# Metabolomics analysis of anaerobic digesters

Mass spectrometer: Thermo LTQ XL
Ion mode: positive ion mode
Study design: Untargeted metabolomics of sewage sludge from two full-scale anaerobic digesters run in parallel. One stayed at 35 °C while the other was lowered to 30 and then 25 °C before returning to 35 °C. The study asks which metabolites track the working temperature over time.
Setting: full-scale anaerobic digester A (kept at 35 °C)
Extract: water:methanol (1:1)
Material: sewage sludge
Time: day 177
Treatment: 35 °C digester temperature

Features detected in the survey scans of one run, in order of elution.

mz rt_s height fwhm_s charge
242.087 1179 1.3e4 23 -
79.990 1179 8.3e3 14 -
117.113 1180 1.6e4 5 -
164.095 1180 7.8e3 13 -
207.159 1180 7.5e3 32 -
64.015 1180 3.8e5 6 -
77.071 1180 1.3e4 20 -
406.202 1180 9.7e3 51 -
140.001 1181 3.1e5 19 -
286.120 1181 1.6e4 35 -
237.978 1181 1.4e4 13 -
306.263 1181 1.3e4 38 -
503.375 1181 1.2e4 5 -
611.354 1181 1.1e4 20 -
398.001 1181 1.1e4 19 -
459.350 1181 9.9e3 8 -
153.089 1181 9.6e3 8 -
411.321 1181 8.1e3 14 -
165.965 1182 1.0e4 7 -
325.072 1187 1.6e4 17 -
288.116 1187 1.0e4 14 -
590.425 1188 9.6e3 7 -
192.141 1189 5.3e4 121 -
204.141 1189 1.9e4 4 -
98.975 1189 1.1e4 8 -
524.304 1189 9.6e3 17 -
382.028 1189 8.7e3 14 -
273.167 1189 7.4e3 7 -
64.015 1189 3.9e5 5 -
165.109 1189 2.5e5 22 -
219.017 1193 7.9e4 43 -
164.140 1194 1.3e4 13 -
326.067 1194 1.3e4 14 -
105.042 1194 1.2e4 11 -
330.336 1194 9.8e3 45 -
286.108 1195 1.8e4 10 -
104.992 1195 9.9e3 16 -
138.938 1196 1.2e4 62 -
83.060 1196 1.1e4 28 -
166.106 1197 1.5e5 171 -
243.287 1197 8.0e3 14 -
100.112 1197 7.4e3 15 -
60.063 1198 3.1e4 28 -
118.086 1198 3.0e4 23 -
364.091 1198 2.5e4 31 -
114.091 1198 1.4e4 17 -
151.096 1198 1.1e4 29 -
212.086 1198 9.1e3 37 -
60.057 1198 8.3e3 19 -
104.107 1198 8.2e3 24 -
140.001 1198 2.6e5 22 -
96.921 1198 1.0e4 20 -
114.892 1198 9.9e3 37 -
268.097 1199 1.9e4 9 -
268.103 1200 1.2e4 56 -
167.110 1201 1.5e4 5 -
365.157 1201 7.8e3 9 -
117.113 1203 1.3e4 10 -
104.992 1203 1.0e4 20 -
155.154 1203 9.1e3 23 -
164.140 1204 1.1e4 17 -
109.076 1204 1.0e4 18 -
325.073 1205 2.5e4 12 -
158.984 1205 1.0e4 4 -
286.106 1206 1.9e4 13 -
267.171 1206 1.1e4 9 -
139.989 1206 7.6e3 22 -
261.131 1207 9.6e3 17 -
378.321 1207 8.8e3 12 -
590.425 1207 8.8e3 22 -
503.375 1207 7.7e3 12 -
356.352 1207 7.4e3 22 -
101.070 1208 6.2e4 40 -
286.105 1208 1.8e4 37 -
146.099 1208 1.2e4 46 -
302.305 1208 8.9e3 25 -
193.143 1208 8.3e3 9 -
64.015 1209 3.7e5 5 -
286.118 1209 3.6e4 10 -
81.044 1209 1.6e4 4 -
59.062 1209 8.3e3 8 -
98.975 1210 1.1e4 11 -
117.113 1211 2.0e4 4 -
289.113 1211 7.8e3 22 -
77.071 1212 1.5e4 19 -
294.929 1212 1.1e4 8 -
131.162 1212 9.0e3 15 -
168.123 1212 8.3e3 7 -
81.987 1213 4.2e4 6 -
112.895 1213 2.3e4 22 -
288.117 1213 1.6e4 41 -
164.103 1214 2.5e4 20 -
326.067 1214 1.5e4 22 -
105.042 1214 1.2e4 15 -
213.934 1214 8.3e3 10 -
459.351 1214 7.6e3 24 -
269.101 1214 7.3e3 10 -
155.154 1215 1.0e4 23 -
81.987 1216 2.8e4 4 -
217.049 1216 7.8e3 5 -
286.108 1217 1.9e4 17 -
164.101 1217 1.0e4 9 -
87.091 1217 8.4e3 25 -
414.953 1217 7.6e3 7 -
508.331 1217 7.3e3 7 -
124.086 1218 8.1e3 49 -
114.893 1218 7.7e3 11 -
268.097 1220 2.1e4 15 -
98.975 1220 1.4e4 9 -
192.141 1221 5.4e4 31 -
206.991 1221 9.4e3 8 -
277.104 1221 8.5e3 8 -
60.044 1222 4.5e5 4 -
199.180 1222 9.0e3 9 -
306.263 1222 7.9e3 22 -
286.120 1223 2.7e4 12 -
200.026 1223 1.1e4 13 -
165.106 1224 1.5e4 22 -
202.027 1225 9.6e3 6 -
286.098 1225 7.3e3 9 -
165.109 1225 2.8e5 28 -
326.067 1225 1.2e4 13 -
267.171 1225 8.4e3 10 -
64.015 1226 3.0e5 3 -
150.094 1226 1.8e4 41 -
358.367 1226 1.1e4 35 -
217.049 1226 7.3e3 7 -
146.094 1227 2.0e4 15 -
61.047 1227 1.0e4 9 -
207.158 1227 8.9e3 23 -
118.086 1228 3.0e4 20 -
590.425 1229 1.1e4 22 -
81.987 1231 2.5e4 11 -
112.895 1231 2.2e4 47 -
60.063 1232 2.5e4 12 -
181.028 1233 2.5e5 46 -
325.072 1233 1.5e4 13 -
158.986 1233 1.0e4 18 -
165.965 1233 9.0e3 31 -
64.015 1234 3.3e5 14 -
165.109 1234 3.2e5 22 -
101.071 1234 6.6e4 30 -
194.117 1234 1.0e4 14 -
286.122 1234 9.9e3 7 -
289.113 1234 9.2e3 20 -
547.402 1234 9.1e3 6 -
609.176 1234 8.9e3 6 -
104.992 1234 8.6e3 29 -
204.141 1234 1.3e4 39 -
164.116 1235 3.3e4 13 -
459.351 1235 9.8e3 24 -
212.086 1235 9.5e3 34 -
164.092 1235 8.4e3 11 -
178.125 1236 2.2e4 14 -
146.093 1236 1.8e4 10 -
199.180 1236 8.9e3 10 -
98.975 1236 8.0e3 31 -
193.143 1236 7.8e3 7 -
164.106 1237 1.0e5 6 -
435.250 1237 1.4e4 14 -
200.026 1237 9.1e3 8 -
200.019 1237 7.8e3 19 -
237.979 1237 7.7e3 17 -
64.015 1238 3.6e5 8 1
286.119 1238 2.7e4 13 -
268.098 1238 2.0e4 26 -
104.107 1238 1.3e4 44 -
155.154 1238 1.2e4 10 -
96.921 1238 1.0e4 47 -
77.004 1238 8.7e3 8 -
81.044 1238 8.2e3 22 -
158.985 1238 7.5e3 35 -
193.143 1238 7.4e3 13 -
164.079 1239 1.8e4 16 -
164.140 1239 1.5e4 22 -
166.112 1239 1.3e4 11 -
61.047 1239 1.1e4 5 -
199.188 1241 8.5e3 8 -
163.968 1242 1.3e4 45 -
243.287 1243 8.8e3 35 -
207.159 1243 8.5e3 29 -
267.171 1243 7.7e3 13 -
164.113 1243 5.6e4 6 -
81.987 1243 2.6e4 9 -
286.108 1243 2.4e4 10 -
166.114 1243 2.0e4 5 -
325.072 1243 1.6e4 16 -
326.065 1243 1.4e4 12 -
95.060 1243 8.1e3 12 -
140.001 1244 2.0e5 29 -
183.047 1245 1.3e4 18 -
213.934 1245 9.6e3 21 -
164.094 1245 9.1e3 14 -
77.071 1247 1.1e4 14 -
83.060 1248 9.0e3 37 -
120.966 1249 2.0e4 12 -
164.089 1249 7.5e3 6 -
286.105 1250 1.8e4 5 -
146.093 1251 1.6e4 21 -
326.066 1251 1.6e4 15 -
